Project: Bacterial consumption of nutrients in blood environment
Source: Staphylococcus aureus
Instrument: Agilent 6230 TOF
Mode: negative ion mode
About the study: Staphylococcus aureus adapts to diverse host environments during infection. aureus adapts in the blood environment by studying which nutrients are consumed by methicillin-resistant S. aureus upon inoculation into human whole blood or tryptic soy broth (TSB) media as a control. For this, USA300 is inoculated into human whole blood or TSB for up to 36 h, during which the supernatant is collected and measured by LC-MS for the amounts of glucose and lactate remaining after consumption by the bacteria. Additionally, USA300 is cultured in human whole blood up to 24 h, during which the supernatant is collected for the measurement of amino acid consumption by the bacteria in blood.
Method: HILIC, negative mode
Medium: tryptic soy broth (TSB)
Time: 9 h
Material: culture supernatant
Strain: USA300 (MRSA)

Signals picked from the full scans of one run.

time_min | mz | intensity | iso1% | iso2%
12.74 | 1158.092 | 1.3e4 | - | -
12.74 | 783.379 | 9.3e3 | 49 | -
12.74 | 542.241 | 9.1e3 | - | -
12.74 | 327.096 | 6.2e3 | - | -
12.76 | 629.362 | 4.1e4 | - | -
12.76 | 418.132 | 2.2e4 | - | -
12.76 | 586.392 | 2.1e4 | - | -
12.76 | 340.114 | 1.3e4 | - | -
12.76 | 742.444 | 1.2e4 | - | -
12.76 | 350.143 | 1.2e4 | - | -
12.76 | 1021.601 | 7.4e3 | - | -
12.76 | 537.300 | 7.2e3 | - | -
12.77 | 381.223 | 2.2e4 | - | -
12.77 | 473.307 | 2.1e4 | - | -
12.77 | 417.201 | 1.5e4 | - | -
12.77 | 511.273 | 1.4e4 | 33 | -
12.77 | 383.205 | 1.3e4 | - | -
12.77 | 435.244 | 1.3e4 | - | -
12.77 | 525.277 | 1.0e4 | - | -
12.77 | 531.281 | 9.0e3 | - | -
12.77 | 639.296 | 7.4e3 | - | -
12.77 | 884.455 | 6.9e3 | 59 | -
12.79 | 431.217 | 4.7e4 | 22 | 31
12.79 | 410.216 | 3.8e4 | 21 | -
12.79 | 530.294 | 3.1e4 | - | -
12.79 | 309.169 | 2.4e4 | - | -
12.79 | 273.192 | 2.4e4 | - | -
12.79 | 475.287 | 1.9e4 | - | -
12.79 | 409.167 | 1.6e4 | - | -
12.79 | 422.252 | 1.5e4 | - | -
12.79 | 579.324 | 1.5e4 | - | -
12.79 | 369.188 | 7.7e3 | - | -
12.79 | 389.170 | 7.6e3 | - | -
12.79 | 311.166 | 7.6e3 | - | -
12.79 | 557.295 | 7.4e3 | - | -
12.79 | 644.339 | 6.9e3 | - | -
12.79 | 479.273 | 6.8e3 | - | -
12.79 | 633.341 | 6.1e3 | - | -
12.79 | 353.193 | 5.5e3 | - | -
12.79 | 452.260 | 5.3e3 | - | -
12.81 | 446.192 | 2.3e4 | 28 | 31
12.81 | 154.972 | 1.5e4 | - | -
12.81 | 204.969 | 1.4e4 | - | -
12.81 | 550.254 | 1.1e4 | - | -
12.81 | 628.271 | 1.1e4 | - | -
12.81 | 606.289 | 1.1e4 | 46 | -
12.81 | 380.204 | 7.4e3 | - | -
12.81 | 772.403 | 5.7e3 | - | -
12.82 | 210.965 | 1.2e4 | - | -
12.82 | 90.135 | 1.1e4 | - | -
12.82 | 593.338 | 7.9e3 | - | -
12.82 | 126.954 | 7.1e3 | - | -
12.84 | 170.832 | 2.8e4 | - | -
12.84 | 172.830 | 2.1e4 | - | -
12.84 | 168.835 | 1.9e4 | - | -
12.84 | 528.269 | 1.3e4 | 36 | -
12.84 | 174.828 | 1.2e4 | - | -
12.86 | 805.430 | 2.0e4 | 46 | -
12.86 | 208.933 | 1.6e4 | - | -
12.86 | 501.258 | 7.3e3 | - | -
12.86 | 758.440 | 6.2e3 | 67 | -
12.86 | 677.370 | 5.3e3 | - | -
12.86 | 154.915 | 5.2e3 | - | -
12.87 | 434.227 | 1.0e4 | 22 | 42
12.87 | 754.329 | 9.6e3 | 46 | -
12.87 | 705.231 | 7.3e3 | - | -
12.87 | 584.220 | 5.4e3 | - | -
12.89 | 574.190 | 1.5e4 | 30 | 41
12.94 | 757.455 | 7.1e3 | - | -
12.96 | 399.237 | 6.3e3 | - | -
12.97 | 838.453 | 7.6e3 | 117 | -
12.97 | 663.268 | 6.2e3 | - | -
12.99 | 1011.507 | 1.9e4 | 56 | 29
12.99 | 1033.489 | 1.5e4 | - | -
12.99 | 485.226 | 1.3e4 | 35 | -
13.04 | 745.446 | 5.3e3 | - | -
13.06 | 781.423 | 1.5e4 | 44 | 44
13.06 | 1038.008 | 6.5e3 | - | -
13.06 | 222.903 | 5.8e3 | - | -
13.09 | 222.983 | 7.5e3 | - | -
13.11 | 757.446 | 3.2e4 | 47 | 12
13.11 | 592.275 | 6.1e3 | 64 | -
13.11 | 885.504 | 5.7e3 | - | -
13.12 | 264.937 | 1.4e4 | - | -
13.12 | 152.978 | 9.5e3 | - | -
13.12 | 1021.620 | 7.3e3 | - | -
13.12 | 232.941 | 6.8e3 | - | -
13.12 | 323.071 | 6.0e3 | - | -
13.12 | 252.988 | 5.7e3 | - | -
13.14 | 196.943 | 2.9e4 | - | -
13.14 | 198.943 | 1.1e4 | - | -
13.14 | 622.284 | 7.5e3 | 44 | -
13.14 | 298.935 | 7.4e3 | - | -
13.16 | 212.963 | 1.9e4 | - | -
13.16 | 168.948 | 1.7e4 | - | -
13.16 | 314.927 | 6.3e3 | - | -
13.16 | 254.972 | 6.0e3 | - | -
13.17 | 214.960 | 1.8e4 | - | -
13.17 | 111.866 | 8.1e3 | - | -
13.19 | 246.960 | 2.5e4 | - | -
13.19 | 90.138 | 1.1e4 | - | -
13.19 | 291.942 | 8.7e3 | - | -
13.21 | 324.941 | 2.4e4 | - | -
13.22 | 274.950 | 1.8e4 | - | -
13.22 | 254.967 | 5.4e3 | - | -
13.24 | 308.940 | 1.9e4 | 12 | -
13.24 | 272.964 | 7.3e3 | - | -
13.24 | 359.105 | 5.2e3 | - | -
13.26 | 134.891 | 3.3e4 | - | -
13.27 | 136.888 | 1.1e4 | - | -
13.27 | 1037.994 | 7.3e3 | - | -
13.29 | 186.916 | 6.4e3 | - | -
13.31 | 222.903 | 5.9e3 | - | -
13.32 | 63.984 | 9.4e3 | - | -
13.32 | 154.910 | 7.9e3 | - | -
13.32 | 292.940 | 7.5e3 | - | -
13.32 | 298.921 | 7.4e3 | - | -
13.34 | 246.925 | 2.7e4 | - | -
13.34 | 1021.636 | 7.4e3 | - | -
13.34 | 286.864 | 6.0e3 | - | -
13.36 | 280.937 | 1.5e4 | - | -
13.36 | 265.851 | 1.4e4 | - | -
13.36 | 252.987 | 6.1e3 | - | -
13.37 | 407.168 | 5.8e3 | - | -
13.41 | 314.928 | 7.0e3 | - | -
13.44 | 985.462 | 7.6e3 | 106 | -
13.46 | 236.960 | 1.1e4 | - | -
13.46 | 232.934 | 6.9e3 | - | -
13.46 | 220.924 | 6.1e3 | - | -
13.49 | 1050.984 | 8.0e3 | 108 | -
13.49 | 298.916 | 6.9e3 | - | -
13.54 | 267.848 | 8.4e3 | - | -
13.56 | 296.976 | 1.2e4 | - | -
13.57 | 1021.633 | 7.5e3 | - | -
13.59 | 1037.986 | 7.2e3 | - | -
13.61 | 144.922 | 3.1e4 | - | -
13.61 | 374.923 | 1.8e4 | - | -
13.61 | 296.905 | 1.3e4 | - | -
13.62 | 217.865 | 6.3e3 | - | -
13.64 | 137.006 | 6.4e3 | - | -
13.66 | 90.139 | 1.1e4 | - | -
13.67 | 232.930 | 5.6e3 | - | -
13.69 | 112.937 | 1.5e4 | - | -
13.69 | 204.969 | 5.6e3 | - | -
13.71 | 259.815 | 4.4e4 | - | -
13.71 | 215.869 | 9.9e3 | - | -
13.71 | 222.900 | 6.4e3 | - | -
13.71 | 414.987 | 6.4e3 | - | -
13.72 | 153.867 | 1.1e4 | - | -
13.74 | 111.870 | 8.6e3 | - | -
13.77 | 236.967 | 1.0e4 | - | -
13.77 | 1021.620 | 7.6e3 | - | -
13.77 | 174.980 | 7.5e3 | - | -
13.77 | 1035.821 | 5.8e3 | - | -
13.79 | 288.941 | 6.6e3 | - | -
13.81 | 258.818 | 1.1e4 | - | -
13.82 | 163.896 | 8.4e3 | - | -
13.86 | 203.844 | 6.0e3 | - | -
13.89 | 155.866 | 8.0e3 | - | -
13.91 | 314.922 | 6.9e3 | - | -
13.92 | 253.828 | 9.6e3 | - | -
13.92 | 222.897 | 6.5e3 | - | -
13.96 | 414.977 | 6.6e3 | - | -
13.97 | 256.821 | 1.1e4 | - | -
13.97 | 90.131 | 1.0e4 | - | -
13.97 | 1021.634 | 7.9e3 | - | -
13.97 | 1037.998 | 6.6e3 | - | -
13.99 | 230.949 | 1.4e4 | - | -
13.99 | 174.976 | 8.3e3 | - | -
14.01 | 210.962 | 2.4e4 | - | -
14.02 | 358.927 | 1.7e4 | - | -
14.06 | 116.928 | 1.1e4 | - | -
14.09 | 154.898 | 6.6e3 | - | -
14.09 | 424.904 | 5.7e3 | - | -
14.11 | 260.816 | 5.2e3 | - | -
14.12 | 357.027 | 7.9e3 | - | -
14.12 | 222.892 | 5.8e3 | - | -
14.17 | 90.135 | 1.1e4 | - | -
14.21 | 162.907 | 1.9e4 | - | -
14.21 | 230.953 | 1.5e4 | - | -
14.24 | 314.925 | 6.5e3 | - | -
14.26 | 210.932 | 1.5e4 | - | -
14.29 | 278.832 | 5.7e3 | - | -
14.31 | 174.975 | 7.8e3 | - | -
14.32 | 252.983 | 8.0e3 | - | -
14.32 | 298.911 | 6.6e3 | - | -
14.32 | 154.901 | 6.2e3 | - | -
14.34 | 137.006 | 6.0e3 | - | -
14.36 | 164.940 | 1.4e4 | - | -
14.37 | 210.959 | 2.4e4 | - | -
14.37 | 357.023 | 7.3e3 | - | -
14.39 | 213.879 | 6.4e3 | - | -
14.42 | 236.962 | 8.8e3 | - | -
14.44 | 236.966 | 9.6e3 | - | -
14.46 | 268.801 | 6.4e3 | - | -
14.46 | 157.864 | 5.6e3 | - | -
14.51 | 167.835 | 9.7e3 | - | -
14.56 | 357.021 | 7.2e3 | - | -
14.57 | 357.025 | 7.9e3 | - | -
14.61 | 314.922 | 6.2e3 | - | -
14.64 | 214.960 | 5.4e3 | - | -
14.66 | 90.133 | 1.1e4 | - | -
14.71 | 162.907 | 2.1e4 | - | -
14.76 | 174.827 | 2.0e4 | - | -
14.76 | 137.004 | 5.6e3 | - | -
14.77 | 414.975 | 6.7e3 | - | -
14.84 | 346.891 | 5.5e3 | - | -
14.87 | 90.139 | 1.0e4 | - | -
14.87 | 235.032 | 5.8e3 | - | -
14.87 | 156.014 | 5.6e3 | - | -
14.91 | 169.833 | 1.4e4 | - | -
14.91 | 171.831 | 1.0e4 | - | -
14.97 | 176.826 | 6.1e3 | - | -
15.01 | 1021.603 | 8.6e3 | - | -
15.01 | 1037.987 | 6.4e3 | - | -
15.04 | 113.631 | 5.8e3 | - | -
15.04 | 165.837 | 5.4e3 | - | -
15.06 | 239.827 | 1.2e4 | - | -
15.06 | 340.926 | 8.4e3 | - | -
15.07 | 298.908 | 5.5e3 | - | -
15.09 | 164.937 | 9.5e3 | - | -
15.09 | 1021.621 | 7.3e3 | - | -
15.09 | 357.019 | 6.1e3 | - | -
15.17 | 269.130 | 6.3e3 | - | -
15.19 | 154.894 | 6.7e3 | - | -
15.21 | 236.965 | 1.0e4 | - | -
15.21 | 174.979 | 6.8e3 | - | -
15.24 | 1038.003 | 6.3e3 | - | -
15.26 | 959.989 | 6.0e3 | - | -
15.29 | 173.830 | 5.4e3 | - | -
15.39 | 195.810 | 3.8e4 | - | -
15.39 | 168.835 | 3.2e4 | - | -
15.39 | 158.845 | 2.9e4 | - | -
15.39 | 317.830 | 1.5e4 | - | -
15.41 | 296.908 | 1.4e4 | - | -
15.41 | 163.840 | 1.3e4 | - | -
15.41 | 299.837 | 7.8e3 | - | -
15.41 | 174.980 | 7.3e3 | - | -
15.41 | 298.906 | 6.7e3 | - | -
15.41 | 357.919 | 5.5e3 | - | -
15.42 | 315.832 | 1.9e4 | - | -
15.42 | 261.813 | 7.1e3 | - | -
15.42 | 301.834 | 6.2e3 | - | -
15.42 | 201.801 | 6.1e3 | - | -
15.44 | 199.804 | 2.4e4 | - | -
15.44 | 175.980 | 1.5e4 | - | -
15.44 | 414.971 | 7.1e3 | - | -
15.46 | 172.830 | 4.0e4 | - | -
15.47 | 187.860 | 2.8e4 | - | -
15.47 | 238.858 | 2.1e4 | - | -
15.47 | 166.832 | 1.8e4 | - | -
15.47 | 189.857 | 1.7e4 | - | -
15.47 | 90.139 | 1.1e4 | - | -
15.49 | 240.854 | 1.3e4 | - | -
15.54 | 215.869 | 6.5e3 | - | -
15.57 | 164.941 | 1.5e4 | - | -
15.57 | 136.864 | 1.1e4 | - | -
15.57 | 212.964 | 6.8e3 | - | -
15.59 | 364.920 | 1.1e4 | - | -
15.61 | 137.007 | 6.4e3 | - | -
15.61 | 174.958 | 5.8e3 | - | -
15.62 | 129.975 | 2.0e4 | - | -
15.62 | 235.032 | 6.8e3 | - | -
15.64 | 204.969 | 9.4e3 | - | -
15.64 | 153.973 | 8.3e3 | - | -
15.66 | 354.851 | 6.2e3 | - | -
15.66 | 198.962 | 5.9e3 | - | -
15.67 | 296.899 | 1.2e4 | - | -
15.67 | 103.974 | 8.6e3 | - | -
15.69 | 286.026 | 7.1e3 | - | -
15.76 | 111.873 | 8.4e3 | - | -
15.76 | 1037.995 | 6.5e3 | - | -
15.76 | 222.889 | 5.9e3 | - | -
15.79 | 1021.646 | 7.5e3 | - | -
15.81 | 296.904 | 1.1e4 | - | -
15.81 | 272.958 | 5.4e3 | - | -
15.82 | 298.903 | 6.1e3 | - | -
15.84 | 314.921 | 6.3e3 | - | -
15.87 | 348.925 | 6.5e3 | - | -
15.91 | 358.927 | 1.5e4 | 23 | -
15.91 | 154.898 | 8.4e3 | - | -
15.91 | 342.933 | 5.9e3 | - | -
15.92 | 136.862 | 8.3e3 | - | -
15.92 | 314.924 | 6.4e3 | - | -
15.94 | 90.139 | 1.1e4 | - | -
15.94 | 374.920 | 9.4e3 | - | -
15.94 | 357.025 | 7.4e3 | - | -
15.97 | 103.972 | 5.7e3 | - | -
16.01 | 111.867 | 8.4e3 | - | -
16.06 | 1037.992 | 5.9e3 | - | -
16.07 | 237.954 | 7.1e3 | - | -
16.11 | 1021.603 | 7.8e3 | - | -
16.11 | 163.896 | 6.3e3 | - | -
16.12 | 236.960 | 1.2e4 | - | -
16.16 | 253.828 | 6.3e3 | - | -
16.17 | 164.938 | 1.1e4 | - | -
16.17 | 230.950 | 6.2e3 | - | -
16.19 | 298.901 | 5.7e3 | - | -
16.21 | 280.935 | 7.4e3 | - | -
16.22 | 90.139 | 1.1e4 | - | -
16.24 | 154.892 | 7.9e3 | - | -
16.26 | 270.800 | 6.7e3 | - | -
16.27 | 414.971 | 7.9e3 | - | -
16.29 | 348.922 | 5.9e3 | - | -
16.37 | 348.926 | 6.4e3 | - | -
16.39 | 280.831 | 6.3e3 | - | -
16.39 | 124.992 | 5.6e3 | - | -
16.41 | 296.975 | 5.3e3 | - | -
16.47 | 1021.621 | 8.4e3 | - | -
16.52 | 170.865 | 1.1e4 | - | -
16.59 | 236.960 | 1.2e4 | - | -
16.59 | 164.937 | 9.2e3 | - | -
16.62 | 414.969 | 7.7e3 | - | -
16.62 | 222.882 | 5.4e3 | - | -
16.64 | 346.895 | 5.6e3 | - | -
16.66 | 1021.647 | 8.6e3 | - | -
16.70 | 1038.001 | 7.5e3 | - | -
16.72 | 366.918 | 5.3e3 | - | -
16.74 | 164.933 | 8.5e3 | - | -
16.79 | 357.014 | 7.0e3 | - | -
16.84 | 222.877 | 6.2e3 | - | -
16.87 | 265.857 | 5.5e3 | - | -
16.97 | 298.898 | 5.6e3 | - | -
16.99 | 154.891 | 8.2e3 | - | -
17.14 | 366.918 | 5.9e3 | - | -
17.15 | 222.878 | 5.5e3 | - | -
17.17 | 264.934 | 6.1e3 | - | -
17.19 | 280.833 | 5.4e3 | - | -
17.29 | 90.135 | 1.1e4 | - | -
17.30 | 298.898 | 5.3e3 | - | -
17.44 | 253.829 | 5.5e3 | - | -
17.47 | 1037.995 | 9.2e3 | - | -
17.50 | 222.879 | 5.5e3 | - | -
17.52 | 154.889 | 8.6e3 | - | -
17.57 | 1021.622 | 7.7e3 | - | -
17.62 | 235.032 | 5.7e3 | - | -
17.69 | 289.948 | 5.4e3 | - | -
17.72 | 1021.644 | 7.7e3 | - | -
17.85 | 1022.787 | 5.6e3 | - | -
17.89 | 222.878 | 5.2e3 | - | -
17.97 | 172.862 | 1.1e4 | - | -
17.97 | 154.886 | 8.2e3 | - | -
18.00 | 266.803 | 6.2e3 | - | -
18.04 | 154.889 | 8.2e3 | - | -
18.07 | 365.032 | 5.7e3 | - | -
18.09 | 1038.000 | 7.3e3 | - | -
18.14 | 111.867 | 8.3e3 | - | -
18.17 | 222.873 | 5.6e3 | - | -
18.17 | 183.847 | 5.3e3 | - | -
18.19 | 270.799 | 7.6e3 | - | -
18.22 | 240.955 | 6.9e3 | - | -
18.25 | 235.032 | 5.7e3 | - | -
18.27 | 212.842 | 6.1e3 | - | -
18.29 | 357.009 | 7.3e3 | - | -
18.29 | 211.931 | 5.8e3 | - | -
18.30 | 1022.780 | 5.7e3 | - | -
18.37 | 154.886 | 8.5e3 | - | -
18.47 | 265.858 | 5.3e3 | - | -
18.52 | 90.138 | 1.0e4 | - | -
18.52 | 296.905 | 8.2e3 | - | -
18.59 | 154.885 | 8.2e3 | - | -
18.60 | 357.006 | 7.2e3 | - | -
18.70 | 212.841 | 6.1e3 | - | -
18.74 | 111.872 | 8.4e3 | - | -
18.79 | 154.886 | 8.4e3 | - | -
18.82 | 280.830 | 6.3e3 | - | -
18.87 | 265.855 | 5.5e3 | - | -
19.00 | 1022.794 | 5.3e3 | - | -
19.07 | 90.133 | 1.0e4 | - | -
19.07 | 296.904 | 7.6e3 | - | -
19.15 | 1021.612 | 7.6e3 | - | -
19.20 | 111.868 | 8.6e3 | - | -
19.20 | 137.008 | 6.6e3 | - | -
19.24 | 289.947 | 5.6e3 | - | -
19.25 | 211.934 | 6.6e3 | - | -
19.30 | 357.008 | 7.2e3 | - | -
19.32 | 240.948 | 5.9e3 | - | -
19.40 | 154.890 | 7.5e3 | - | -
19.40 | 103.972 | 5.3e3 | - | -
19.42 | 489.014 | 5.4e3 | - | -
19.44 | 296.900 | 8.0e3 | - | -
19.54 | 235.032 | 5.7e3 | - | -
19.57 | 212.844 | 5.6e3 | - | -
19.59 | 240.954 | 6.6e3 | - | -
19.65 | 111.872 | 8.6e3 | - | -
19.65 | 154.886 | 8.5e3 | - | -
19.65 | 1038.000 | 7.8e3 | - | -
19.70 | 1021.634 | 7.6e3 | - | -
19.75 | 1035.842 | 6.5e3 | - | -
19.82 | 296.903 | 7.8e3 | - | -
19.84 | 357.010 | 8.3e3 | - | -
19.84 | 265.855 | 6.1e3 | - | -
19.84 | 253.828 | 5.3e3 | - | -
19.85 | 489.018 | 5.5e3 | - | -
19.85 | 222.873 | 5.4e3 | - | -
19.87 | 90.134 | 1.0e4 | - | -
19.87 | 212.842 | 6.1e3 | - | -
19.99 | 240.953 | 5.9e3 | - | -
20.09 | 357.006 | 7.5e3 | - | -
20.09 | 280.830 | 6.3e3 | - | -
